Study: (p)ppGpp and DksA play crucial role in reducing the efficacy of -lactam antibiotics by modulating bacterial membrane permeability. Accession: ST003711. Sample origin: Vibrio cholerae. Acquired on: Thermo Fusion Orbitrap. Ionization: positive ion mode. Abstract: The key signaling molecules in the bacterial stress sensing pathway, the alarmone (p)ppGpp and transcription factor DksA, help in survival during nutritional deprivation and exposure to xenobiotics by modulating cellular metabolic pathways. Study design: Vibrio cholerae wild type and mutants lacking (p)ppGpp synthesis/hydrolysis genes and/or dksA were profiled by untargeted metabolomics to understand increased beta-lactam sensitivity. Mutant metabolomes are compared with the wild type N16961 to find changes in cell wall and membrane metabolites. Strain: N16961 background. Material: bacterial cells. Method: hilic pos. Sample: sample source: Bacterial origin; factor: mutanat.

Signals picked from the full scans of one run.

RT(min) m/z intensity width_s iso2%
2.11 264.1078 1.4e4 26 -
2.11 490.2331 1.3e4 16 -
2.11 616.5273 1.2e4 25 -
2.11 121.0397 1.2e4 33 -
2.11 822.0679 7.7e3 40 -
2.11 428.0202 6.6e3 23 -
2.11 584.3565 6.2e3 16 -
2.11 618.5236 5.8e3 33 -
2.14 562.5250 4.1e4 56 -
2.14 492.2487 2.1e4 16 -
2.14 615.5284 9.5e3 51 -
2.14 792.5723 7.6e3 33 -
2.14 521.9838 7.0e3 55 -
2.14 235.1190 7.0e3 18 -
2.14 685.5682 6.4e3 32 -
2.14 684.5690 6.4e3 33 -
2.14 650.3957 6.3e3 16 -
2.14 694.4223 5.3e3 26 -
2.14 464.9862 4.9e3 33 -
2.17 564.5221 3.8e4 51 -
2.17 886.5358 1.7e4 51 -
2.17 174.1852 1.3e4 16 -
2.17 727.5259 9.1e3 51 -
2.17 678.9969 8.6e3 44 -
2.17 244.2272 8.0e3 26 -
2.17 613.0519 7.6e3 42 -
2.17 431.0157 7.5e3 39 -
2.17 925.0791 6.3e3 21 -
2.17 250.9761 5.6e3 10 -
2.20 882.5417 2.2e4 55 -
2.20 356.9825 1.8e4 58 -
2.20 288.0411 9.3e3 44 -
2.20 927.0773 8.5e3 44 80
2.20 567.5179 7.7e3 47 -
2.20 728.5238 7.1e3 39 -
2.20 484.0189 6.7e3 46 -
2.20 424.2461 6.4e3 18 -
2.20 256.3000 6.4e3 7 -
2.20 559.0502 5.8e3 33 -
2.20 369.5445 5.2e3 19 -
2.20 676.9990 4.7e3 32 -
2.22 426.2616 4.4e4 19 -
2.22 549.0646 3.9e4 40 -
2.22 876.5698 1.4e4 35 -
2.22 815.0788 1.3e4 37 -
2.22 526.5574 1.2e4 46 -
2.22 524.5604 1.0e4 44 -
2.22 672.4092 7.0e3 12 -
2.22 377.0138 6.5e3 44 -
2.22 682.9905 5.5e3 21 -
2.25 252.1091 7.0e4 21 -
2.25 603.0664 6.5e4 44 -
2.25 563.5236 4.7e4 53 -
2.25 548.0660 2.5e4 42 -
2.25 560.5281 1.8e4 51 -
2.25 881.5431 1.5e4 55 -
2.25 880.5442 1.1e4 53 -
2.25 659.0642 1.0e4 42 -
2.25 430.0171 9.4e3 39 -
2.25 108.9930 9.3e3 56 -
2.25 429.0186 7.5e3 46 -
2.25 686.5653 7.3e3 37 -
2.25 606.5614 6.9e3 40 -
2.25 116.0707 6.7e3 65 -
2.25 663.0581 5.9e3 37 -
2.28 821.0702 3.3e4 42 -
2.28 724.5298 3.0e4 55 -
2.28 980.0802 2.8e4 40 -
2.28 883.5400 2.6e4 55 -
2.28 817.0767 2.4e4 40 -
2.28 137.1074 1.3e4 14 -
2.28 411.9831 8.9e3 56 -
2.28 985.0735 8.9e3 32 -
2.28 399.0418 7.2e3 26 -
2.28 476.5496 7.2e3 40 -
2.28 481.0237 5.2e3 26 -
2.31 473.2649 5.8e4 11 -
2.31 337.0516 3.4e4 40 -
2.31 869.0809 2.1e4 42 -
2.31 726.5275 1.7e4 49 -
2.31 566.5190 1.4e4 55 -
2.31 793.5702 8.4e3 35 -
2.31 348.5151 7.8e3 42 -
2.31 528.5545 6.9e3 35 -
2.31 403.5154 6.0e3 23 -
2.31 252.9732 5.8e3 46 -
2.31 397.2011 5.7e3 11 -
2.34 662.0606 6.9e4 46 -
2.34 656.0699 5.5e4 46 -
2.34 397.0447 3.0e4 42 -
2.34 367.5475 2.8e4 35 -
2.34 196.0671 2.7e4 37 -
2.34 500.0548 2.7e4 37 -
2.34 713.5660 2.1e4 37 -
2.34 555.5544 1.9e4 26 -
2.34 221.1698 1.6e4 7 -
2.34 368.5461 1.6e4 33 -
2.34 307.9735 1.5e4 58 -
2.34 218.1751 1.3e4 21 -
2.34 720.5360 1.3e4 55 -
2.34 441.3324 1.1e4 17 -
2.34 880.0645 1.0e4 32 -
2.34 888.5322 9.0e3 26 -
2.34 482.0218 7.2e3 55 -
2.34 743.9820 7.1e3 55 -
2.34 614.5299 6.6e3 26 -
2.34 560.0486 6.0e3 30 -
2.34 126.0374 5.5e3 28 -
2.37 472.5555 5.2e4 42 -
2.37 473.5541 4.8e4 37 -
2.37 420.5508 3.8e4 37 -
2.37 561.5265 3.2e4 55 -
2.37 873.5746 2.5e4 37 -
2.37 421.5494 2.2e4 40 -
2.37 312.5472 2.1e4 32 -
2.37 311.5487 2.0e4 40 -
2.37 90.0608 1.9e4 39 -
2.37 654.0733 1.6e4 37 -
2.37 73.0343 1.6e4 39 -
2.37 977.0848 1.4e4 25 -
2.37 452.0450 1.4e4 39 -
2.37 284.0472 9.4e3 33 -
2.37 483.0202 9.3e3 51 -
2.37 794.5680 8.0e3 16 -
2.37 578.5624 7.8e3 39 -
2.37 346.0386 7.3e3 40 -
2.37 507.0456 6.8e3 37 -
2.37 375.0166 6.6e3 17 -
2.37 455.5201 6.5e3 51 -
2.37 827.0617 6.5e3 30 -
2.37 523.5620 5.6e3 39 -
2.40 495.0630 5.8e4 40 -
2.40 418.5537 4.6e4 42 -
2.40 419.5522 4.5e4 40 -
2.40 604.0650 4.3e4 35 -
2.40 713.2466 4.0e4 11 -
2.40 714.5642 3.7e4 23 -
2.40 714.8270 3.6e4 11 -
2.40 718.0222 3.2e4 56 -
2.40 716.0264 3.2e4 28 -
2.40 558.0515 3.1e4 46 -
2.40 981.0788 2.7e4 40 -
2.40 712.8305 2.7e4 11 -
2.40 714.0304 2.5e4 30 -
2.40 394.0489 2.3e4 39 -
2.40 715.2993 2.3e4 11 -
2.40 979.0816 2.2e4 40 -
2.40 554.5558 2.1e4 40 -
2.40 710.8342 2.1e4 11 -
2.40 711.5688 1.8e4 30 -
2.40 722.0161 1.4e4 58 -
2.40 871.5767 1.3e4 33 -
2.43 609.0575 6.8e4 44 -
2.43 877.0692 6.0e4 44 -
2.43 450.0479 5.5e4 42 -
2.43 664.0576 3.8e4 44 -
2.43 611.0544 2.6e4 44 -
2.43 712.5676 2.0e4 37 -
2.43 498.0579 2.0e4 39 -
2.43 416.5566 1.7e4 37 -
2.43 879.0663 1.6e4 42 -
2.43 390.0550 1.4e4 40 -
2.43 102.1278 1.1e4 62 -
2.43 718.1551 1.1e4 16 -
2.43 708.0343 1.0e4 16 -
2.43 716.1350 8.8e3 12 -
2.43 706.0572 8.6e3 18 -
2.43 720.1736 8.3e3 12 -
2.43 739.5692 6.2e3 19 -
2.43 878.5674 6.1e3 26 -
2.43 577.5637 5.3e3 14 -
2.43 741.5664 5.0e3 12 -
2.43 738.5698 5.0e3 35 -
2.46 723.0522 6.6e4 46 -
2.46 445.0552 5.2e4 33 -
2.46 88.0637 5.1e4 42 -
2.46 392.0520 3.7e4 42 -
2.46 819.0736 3.3e4 40 -
2.46 447.0521 3.2e4 42 -
2.46 553.5574 2.6e4 42 -
2.46 341.0453 2.6e4 40 -
2.46 552.5588 2.5e4 40 -
2.46 363.5535 2.5e4 42 -
2.46 246.2064 2.1e4 11 -
2.46 983.0757 1.9e4 35 -
2.46 291.0382 1.9e4 40 -
2.46 872.5760 1.7e4 39 -
2.46 666.0544 1.5e4 46 -
2.46 550.5619 1.4e4 39 -
2.46 313.5457 1.4e4 33 -
2.46 310.5503 1.4e4 35 -
2.46 469.5597 1.3e4 37 -
2.46 525.5589 1.2e4 40 -
2.46 362.5550 9.1e3 35 -
2.46 579.5603 9.0e3 42 -
2.46 710.0106 8.3e3 12 -
2.46 602.0680 7.7e3 21 -
2.46 141.0669 5.7e3 26 -
2.46 818.0739 5.2e3 14 -
2.49 230.0467 6.6e4 35 -
